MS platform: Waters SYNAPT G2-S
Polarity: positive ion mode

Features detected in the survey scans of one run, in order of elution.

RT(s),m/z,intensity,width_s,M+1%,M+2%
132,717.163,2.5e3,25,-,-
132,332.460,2.5e3,13,-,-
132,837.563,2.5e3,57,-,-
132,707.482,2.4e3,10,-,-
132,846.749,2.4e3,24,-,-
132,1077.306,2.2e3,21,-,-
132,327.200,2.0e3,31,-,-
132,284.294,2.0e3,18,-,-
132,359.370,1.9e3,19,-,-
132,332.579,1.9e3,8,-,-
132,363.308,1.8e3,15,-,-
132,790.582,1.7e3,19,-,-
132,1045.547,1.7e3,7,-,-
132,1058.286,1.6e3,8,-,-
132,425.324,1.6e3,9,-,-
132,298.346,1.6e3,33,-,-
132,607.561,1.5e3,6,-,-
132,476.303,1.5e3,12,-,-
132,332.549,1.5e3,17,-,-
132,832.677,1.4e3,7,-,-
133,836.233,4.6e3,26,-,-
133,495.438,4.5e3,21,-,-
133,794.718,4.3e3,28,51,-
133,524.472,3.7e3,26,-,-
133,369.350,3.6e3,20,-,-
133,796.733,3.5e3,27,51,-
133,722.498,2.6e3,37,-,-
133,577.367,2.6e3,39,-,-
133,427.304,2.5e3,33,-,-
133,719.526,2.3e3,9,-,-
133,603.532,2.3e3,21,-,-
133,1056.303,2.1e3,6,-,-
133,696.432,2.0e3,40,-,-
133,663.463,2.0e3,7,-,-
133,325.211,1.9e3,25,-,-
133,578.520,1.8e3,17,-,-
133,367.107,1.8e3,17,-,-
133,862.780,1.7e3,7,-,-
133,672.409,1.6e3,5,-,-
133,993.738,1.6e3,7,-,-
133,306.242,1.5e3,4,-,-
134,563.501,4.4e3,17,-,-
134,836.764,3.8e3,22,50,-
134,848.764,3.4e3,12,-,-
134,782.717,3.0e3,26,-,-
134,133.086,2.8e3,72,-,-
134,806.719,2.8e3,26,-,-
134,910.253,2.7e3,27,-,-
134,816.633,2.6e3,23,-,-
134,809.735,2.4e3,20,-,-
134,881.595,2.4e3,28,-,-
134,678.471,2.3e3,22,-,-
134,813.632,2.3e3,14,72,-
134,766.525,1.8e3,10,-,-
134,788.471,1.7e3,6,-,-
134,345.252,1.7e3,13,-,-
134,481.422,1.5e3,15,-,-
134,446.294,1.5e3,14,-,-
134,832.737,1.4e3,9,-,-
135,313.273,3.9e3,26,-,-
135,834.747,3.8e3,31,-,-
135,1076.304,3.7e3,29,-,-
135,780.702,3.3e3,25,-,-
135,634.171,3.1e3,25,47,-
135,332.516,3.0e3,11,-,-
135,780.240,2.6e3,18,-,-
135,788.615,2.4e3,12,-,-
135,324.252,2.1e3,12,-,-
135,341.304,2.0e3,15,-,-
135,706.124,1.9e3,17,-,-
135,521.311,1.9e3,16,-,-
135,700.557,1.8e3,24,-,-
135,299.255,1.8e3,16,-,-
135,634.441,1.8e3,6,-,-
135,332.755,1.8e3,9,-,-
135,371.325,1.7e3,13,-,-
135,459.271,1.6e3,10,-,-
135,355.283,1.6e3,16,-,-
135,413.295,1.4e3,11,-,-
135,517.347,1.4e3,26,-,-
135,282.278,1.3e3,8,-,-
136,766.236,3.9e3,8,-,-
136,637.463,2.5e3,30,-,-
136,984.267,2.5e3,27,-,-
136,455.334,2.3e3,33,-,-
136,842.668,2.2e3,4,-,-
136,1057.289,2.2e3,44,-,-
136,612.552,2.1e3,24,-,-
136,371.226,1.9e3,33,-,-
136,346.249,1.9e3,8,-,-
136,652.410,1.6e3,7,-,-
136,590.422,1.5e3,9,-,-
137,767.268,2.4e3,18,-,-
137,332.695,2.0e3,14,-,-
137,964.708,1.9e3,12,-,-
137,691.490,1.7e3,15,-,-
137,765.381,1.6e3,11,-,-
137,778.686,1.5e3,9,-,-
137,321.252,1.5e3,10,-,-
137,400.253,1.5e3,10,-,-
